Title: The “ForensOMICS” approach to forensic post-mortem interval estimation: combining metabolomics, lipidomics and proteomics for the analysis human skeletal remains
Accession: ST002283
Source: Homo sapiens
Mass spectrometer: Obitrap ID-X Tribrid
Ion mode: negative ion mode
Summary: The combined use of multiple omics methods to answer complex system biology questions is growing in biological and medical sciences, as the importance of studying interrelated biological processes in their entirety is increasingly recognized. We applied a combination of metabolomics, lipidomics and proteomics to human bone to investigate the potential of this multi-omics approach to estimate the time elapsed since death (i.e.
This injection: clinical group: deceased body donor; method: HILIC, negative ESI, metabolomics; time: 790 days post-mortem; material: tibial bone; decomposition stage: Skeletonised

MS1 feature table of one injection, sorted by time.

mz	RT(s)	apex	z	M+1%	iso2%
529.279	142	2.9e4	-	-	-
725.124	142	3.5e4	1	67	64
718.853	142	2.8e4	-	-	-
803.120	142	2.7e4	-	-	-
647.107	143	8.7e4	1	63	75
694.397	143	3.6e4	-	-	-
752.122	143	3.1e4	-	-	-
553.329	143	2.6e4	-	-	-
669.455	143	8.7e4	-	-	-
719.418	143	7.0e4	-	-	-
457.315	143	5.5e4	-	-	-
771.112	143	4.9e4	-	-	-
801.120	143	4.6e4	-	-	-
769.412	143	4.4e4	1	48	-
772.112	143	4.1e4	-	-	-
727.387	143	2.7e4	-	-	-
696.147	143	2.6e4	-	-	-
511.306	143	2.3e4	-	-	-
847.110	144	6.3e4	1	69	53
750.123	145	6.6e4	1	56	-
619.404	145	3.1e4	-	-	-
379.320	145	6.2e4	-	-	-
612.490	145	5.8e4	1	26	-
815.401	145	5.6e4	1	51	-
394.331	145	4.2e4	-	-	-
670.459	145	3.5e4	-	-	-
802.121	145	3.3e4	-	-	-
653.003	145	2.8e4	-	-	-
491.340	145	2.7e4	-	-	-
448.062	146	1.1e5	-	-	-
371.064	146	6.6e4	-	-	-
566.344	146	4.9e4	-	-	-
506.332	146	4.5e4	-	-	-
517.298	146	3.6e4	-	-	-
569.065	146	2.9e4	-	-	-
615.347	146	2.7e4	-	-	-
740.435	146	2.7e4	-	-	-
380.861	146	2.4e4	-	-	-
452.276	146	2.4e4	-	-	-
443.347	146	4.8e4	-	-	-
605.334	146	3.9e4	-	-	-
508.874	146	3.6e4	-	-	-
398.326	146	3.3e4	-	-	-
469.911	146	3.0e4	-	-	-
440.887	146	2.7e4	-	-	-
464.834	146	2.6e4	3	71	-
436.875	146	2.6e4	-	-	-
453.356	147	1.3e5	1	33	-
433.100	147	5.8e4	1	31	-
495.066	147	5.1e4	1	36	-
547.360	147	5.1e4	1	48	-
540.329	147	3.5e4	-	-	-
556.879	147	2.8e4	-	-	-
650.865	147	4.9e4	-	-	-
799.001	147	3.5e4	-	-	-
729.083	147	2.8e4	1	65	-
469.276	148	1.1e5	1	38	-
576.428	148	5.5e4	1	40	-
600.373	148	5.1e4	-	-	-
684.423	148	4.3e4	1	49	-
757.432	148	3.3e4	-	-	-
383.315	148	3.2e4	-	-	-
572.851	148	2.8e4	-	-	-
534.282	148	2.8e4	-	-	-
679.416	149	1.1e5	1	41	36
772.374	149	7.3e4	-	-	-
439.304	149	6.8e4	1	33	-
706.435	149	5.1e4	1	54	-
803.422	149	4.6e4	1	70	-
494.150	149	4.3e4	-	-	-
635.505	149	4.1e4	-	-	-
643.439	149	3.5e4	-	-	-
891.522	149	2.9e4	1	61	-
400.341	149	2.8e4	-	-	-
661.400	149	2.3e4	-	-	-
709.450	149	5.7e4	1	38	-
355.320	149	3.4e4	-	-	-
684.337	149	3.2e4	1	55	-
699.387	149	2.3e4	-	-	-
773.412	150	1.1e5	1	78	-
578.866	150	3.8e4	-	-	-
477.243	150	2.3e4	-	-	-
353.141	150	1.3e5	1	23	-
701.162	150	1.1e5	1	65	39
422.326	150	6.9e4	1	37	-
530.368	150	6.2e4	-	-	-
589.445	150	5.2e4	1	39	-
463.325	150	3.6e4	-	-	-
661.502	150	3.1e4	-	-	-
505.315	150	2.6e4	-	-	-
699.575	150	2.5e4	-	-	-
687.430	150	2.4e4	-	-	-
676.425	151	9.5e4	1	36	-
409.255	151	5.1e4	-	-	-
585.489	151	3.9e4	-	-	-
698.444	151	3.7e4	-	-	-
409.291	151	3.0e4	-	-	-
553.034	152	9.3e4	1	48	38
467.372	152	3.7e4	-	-	-
727.422	152	3.5e4	-	-	-
390.284	152	2.7e4	-	-	-
637.502	152	7.0e4	1	32	-
683.420	152	6.3e4	-	-	-
642.376	152	3.6e4	-	-	-
512.175	152	3.3e4	-	-	-
485.346	152	2.9e4	-	-	-
774.375	152	2.6e4	-	-	-
387.285	153	4.0e4	-	-	-
367.086	153	3.8e4	-	-	-
377.243	153	3.0e4	-	-	-
848.997	153	4.3e4	-	-	-
397.330	153	3.6e4	-	-	-
365.130	153	2.8e4	-	-	-
379.156	154	1.2e5	1	34	-
761.146	154	8.6e4	1	70	64
731.438	154	5.9e4	-	-	-
524.333	154	5.8e4	-	-	-
611.506	154	4.8e4	1	53	-
725.591	154	4.7e4	1	52	-
570.338	154	4.5e4	-	-	-
726.384	154	4.4e4	-	-	-
1115.033	154	4.4e4	-	-	-
530.349	154	3.3e4	-	-	-
464.282	154	3.1e4	-	-	-
406.344	154	3.0e4	-	-	-
835.165	154	2.9e4	-	-	-
836.166	154	2.9e4	1	75	-
572.342	154	2.8e4	1	47	-
515.335	154	2.7e4	-	-	-
461.325	154	2.5e4	-	-	-
645.329	154	2.5e4	-	-	-
442.892	155	5.8e4	-	-	-
511.308	155	5.3e4	-	-	-
772.483	155	5.0e4	-	-	-
542.350	155	4.1e4	-	-	-
644.326	155	3.3e4	-	-	-
559.471	155	3.0e4	-	-	-
381.335	155	1.0e5	1	32	-
499.362	155	5.5e4	1	36	-
627.144	155	5.3e4	1	46	-
549.417	155	4.2e4	-	-	-
588.352	155	3.5e4	-	-	-
697.408	155	3.2e4	-	-	-
434.302	155	2.5e4	-	-	-
525.363	155	2.5e4	-	-	-
521.080	156	1.1e5	1	41	30
414.357	156	3.7e4	-	-	-
355.284	156	3.6e4	-	-	-
647.425	156	3.4e4	-	-	-
639.517	156	2.6e4	-	-	-
368.888	156	2.6e4	-	-	-
390.267	156	2.5e4	-	-	-
598.128	156	4.5e4	-	-	-
599.128	156	2.9e4	-	-	-
742.453	156	2.5e4	-	-	-
648.392	157	6.1e4	-	-	-
351.185	157	4.1e4	-	-	-
362.290	157	3.1e4	-	-	-
525.377	157	3.1e4	-	-	-
488.892	157	2.6e4	-	-	-
648.431	157	2.5e4	-	-	-
469.294	157	2.4e4	-	-	-
607.134	157	2.4e4	-	-	-
353.182	157	1.1e5	1	29	23
419.351	157	8.7e4	1	27	-
531.328	157	7.7e4	1	33	-
362.245	157	6.1e4	-	-	-
491.339	157	5.2e4	1	25	-
433.330	157	5.2e4	-	-	-
708.470	157	5.1e4	1	62	-
795.614	157	5.1e4	1	76	-
436.281	157	5.0e4	1	25	-
526.349	157	4.5e4	-	-	-
389.264	157	4.3e4	-	-	-
352.188	157	4.0e4	-	-	-
551.373	157	3.8e4	-	-	-
552.461	157	3.2e4	-	-	-
575.105	157	2.9e4	-	-	-
437.231	157	2.8e4	-	-	-
909.700	157	2.6e4	1	48	-
416.299	157	2.3e4	-	-	-
485.067	159	3.0e4	-	-	-
445.083	159	2.6e4	1	44	-
721.126	159	6.0e4	1	59	-
386.289	159	5.3e4	-	-	-
401.923	159	2.9e4	-	-	-
685.149	159	2.4e4	1	63	-
502.279	160	2.9e4	-	-	-
552.365	160	2.6e4	-	-	-
485.289	160	8.3e4	1	34	-
609.471	160	7.9e4	1	44	-
663.518	160	5.6e4	1	44	-
374.905	160	4.7e4	-	-	-
481.388	160	2.7e4	-	-	-
878.949	160	2.7e4	-	-	-
748.144	161	7.6e4	1	67	53
730.327	161	5.6e4	-	-	-
431.315	161	4.7e4	-	-	-
723.123	161	4.6e4	-	-	-
734.153	161	3.4e4	-	-	-
551.145	161	3.1e4	1	43	-
652.811	161	2.5e4	-	-	-
845.131	162	4.7e4	1	60	-
559.344	163	9.6e4	-	-	-
921.129	163	6.2e4	1	81	76
824.143	163	4.6e4	1	61	58
635.359	163	3.6e4	-	-	-
876.140	163	3.4e4	1	72	-
832.944	163	3.1e4	-	-	-
797.123	163	3.1e4	-	-	-
842.968	163	2.5e4	-	-	-
807.152	163	1.3e5	-	-	-
808.153	163	1.1e5	1	75	37
595.492	163	7.8e4	-	-	-
412.121	163	5.1e4	1	20	-
875.139	163	3.5e4	-	-	-
724.809	163	2.9e4	-	-	-
697.487	163	2.4e4	-	-	-
658.288	163	2.3e4	-	-	-
718.853	164	2.9e4	-	-	-
625.150	164	2.9e4	-	-	-
419.275	164	2.6e4	-	-	-
731.329	165	4.2e4	-	-	-
504.863	165	2.7e4	-	-	-
773.375	166	5.1e4	-	-	-
587.302	166	4.0e4	1	44	-
531.370	166	3.2e4	-	-	-
512.876	166	2.6e4	-	-	-
622.428	166	2.5e4	-	-	-
667.372	166	2.4e4	-	-	-
1067.012	166	4.7e4	-	-	-
1107.567	166	3.3e4	-	-	-
403.322	167	8.6e4	1	23	-
988.984	167	6.6e4	-	-	-
484.952	167	5.2e4	-	-	-
741.450	167	4.6e4	1	64	-
1010.580	167	3.8e4	1	83	-
570.385	167	3.7e4	-	-	-
596.495	167	3.4e4	-	-	-
518.913	167	3.2e4	-	-	-
541.291	167	2.6e4	-	-	-
486.949	167	2.5e4	-	-	-
586.324	167	2.4e4	-	-	-
411.296	167	2.3e4	-	-	-
875.527	167	1.2e5	1	52	-
402.284	167	1.0e5	-	-	-
993.590	167	1.0e5	1	69	28
701.591	167	9.9e4	1	49	-
731.438	167	9.6e4	1	53	-
439.352	167	8.0e4	-	-	-
521.081	167	7.9e4	1	47	42
431.190	167	7.6e4	-	-	-
396.257	167	7.5e4	-	-	-
496.316	167	7.3e4	-	-	-
536.197	167	6.7e4	1	40	-
394.306	167	5.9e4	-	-	-
395.242	167	5.4e4	-	-	-
392.255	167	5.2e4	-	-	-
612.390	167	5.0e4	1	48	-
661.402	167	5.0e4	-	-	-
482.955	167	4.8e4	-	-	-
487.305	167	4.8e4	-	-	-
676.390	167	4.7e4	-	-	-
983.561	167	4.5e4	-	-	-
1113.018	167	4.2e4	-	-	-
627.053	167	3.7e4	-	-	-
468.342	167	3.6e4	-	-	-
610.388	167	3.5e4	-	-	-
507.119	167	3.4e4	-	-	-
364.261	167	3.2e4	-	-	-
399.250	167	3.0e4	-	-	-
516.916	167	2.9e4	-	-	-
736.375	167	2.8e4	-	-	-
619.350	167	2.6e4	-	-	-
361.162	167	2.6e4	-	-	-
626.449	167	2.4e4	-	-	-
384.277	167	2.4e4	-	-	-
904.556	167	2.4e4	-	-	-
440.283	168	1.1e5	-	-	-
777.622	168	6.7e4	-	-	-
469.127	168	6.6e4	1	34	-
489.320	168	6.3e4	1	38	99
688.389	168	5.7e4	1	70	-
659.545	168	5.5e4	-	-	-
467.307	168	4.4e4	-	-	-
554.368	168	4.4e4	-	-	-
601.376	168	4.2e4	-	-	-
533.453	168	3.8e4	-	-	-
516.313	168	3.7e4	-	-	-
627.404	168	3.1e4	-	-	-
799.127	168	2.8e4	-	-	-
450.332	168	2.8e4	-	-	-
457.244	168	2.7e4	-	-	-
521.163	168	2.7e4	-	-	-
797.579	168	2.7e4	-	-	-
353.162	168	1.3e5	-	-	-
395.264	168	1.1e5	-	-	-
520.848	168	9.3e4	-	-	-
764.576	168	8.2e4	-	-	-
594.393	168	7.5e4	-	-	-
722.485	168	7.4e4	1	32	-
873.512	168	7.4e4	1	65	-
859.532	168	7.0e4	1	52	-
588.836	168	6.9e4	-	-	-
512.175	168	6.0e4	-	-	-
553.394	168	5.7e4	-	-	-
589.445	168	5.4e4	1	62	-
725.125	168	5.3e4	-	-	-
662.839	168	5.1e4	-	-	-
657.138	168	5.1e4	-	-	-
589.151	168	4.7e4	-	-	-
656.823	168	4.7e4	-	-	-
644.380	168	4.5e4	1	63	-
428.300	168	4.4e4	-	-	-
519.369	168	4.1e4	1	51	-
432.331	168	4.0e4	-	-	-
1092.991	168	4.0e4	-	-	-
571.334	168	3.8e4	-	-	-
581.047	168	3.8e4	-	-	-
905.540	168	3.8e4	-	-	-
524.368	168	3.7e4	-	-	-
533.290	168	3.4e4	-	-	-
551.380	168	3.3e4	-	-	-
362.939	168	3.3e4	-	-	-
650.448	168	3.3e4	-	-	-
479.158	168	3.2e4	-	-	-
513.173	168	2.8e4	-	-	-
852.633	168	2.8e4	1	71	-
376.260	168	2.8e4	-	-	-
485.268	168	2.6e4	-	-	-
450.991	168	2.5e4	-	-	-
482.358	169	1.3e5	1	31	-
526.865	169	1.3e5	-	-	-
591.388	169	1.3e5	1	26	-
527.287	169	1.2e5	-	-	-
641.374	169	1.0e5	-	-	-
594.852	169	1.0e5	-	-	-
423.144	169	8.2e4	-	-	-
582.878	169	8.2e4	-	-	-
805.620	169	8.0e4	-	-	-
374.290	169	7.7e4	-	-	-
441.279	169	7.3e4	-	-	-
421.297	169	7.2e4	1	31	-
652.464	169	7.1e4	-	-	-
475.155	169	7.1e4	-	-	-
1111.002	169	6.9e4	-	-	-
422.111	169	6.8e4	-	-	-
656.883	169	6.6e4	-	-	-
501.299	169	6.1e4	1	35	-
561.377	169	5.7e4	1	53	-
505.333	169	5.2e4	-	-	-
469.284	169	5.1e4	-	-	-
383.351	169	4.8e4	-	-	-
595.398	169	4.8e4	-	-	-
577.394	169	4.8e4	-	-	-
372.274	169	4.7e4	-	-	-
456.342	169	4.6e4	-	-	-
379.351	169	4.5e4	-	-	-
596.400	169	4.3e4	-	-	-
396.846	169	4.3e4	-	-	-
388.305	169	3.9e4	-	-	-
477.322	169	3.7e4	-	-	-
398.334	169	3.7e4	-	-	-
569.382	169	3.7e4	-	-	-
793.114	169	3.7e4	-	-	-
430.314	169	3.6e4	-	-	-
373.239	169	3.2e4	-	-	-
713.472	169	3.2e4	-	-	-
386.177	169	3.1e4	-	-	-
643.374	169	3.1e4	-	-	-
498.305	169	3.1e4	-	-	-
381.274	169	3.0e4	-	-	-
807.621	169	3.0e4	-	-	-
459.194	169	2.9e4	-	-	-
526.805	169	2.8e4	-	-	-
807.426	169	2.8e4	-	-	-
639.517	169	2.6e4	-	-	-
1127.994	169	2.6e4	-	-	-
605.472	169	2.5e4	-	-	-
825.437	169	2.5e4	-	-	-
651.120	169	2.4e4	-	-	-
400.907	169	2.4e4	-	-	-
579.410	170	1.3e5	1	46	-
477.156	170	8.1e4	-	-	-
618.351	170	7.0e4	-	-	-
464.833	170	5.1e4	3	68	-
353.304	170	5.0e4	-	-	-
397.306	170	4.7e4	-	-	-
503.372	170	4.6e4	-	-	-
375.256	170	4.6e4	-	-	-
375.208	170	4.6e4	-	-	-
718.363	170	4.5e4	-	-	-
559.305	170	4.2e4	-	-	-
472.329	170	3.9e4	-	-	-
396.205	170	3.9e4	-	-	-
471.157	170	3.5e4	-	-	-
474.156	170	3.2e4	-	-	-
607.324	170	3.0e4	-	-	-
536.882	170	2.8e4	-	-	-
497.295	170	2.7e4	-	-	-
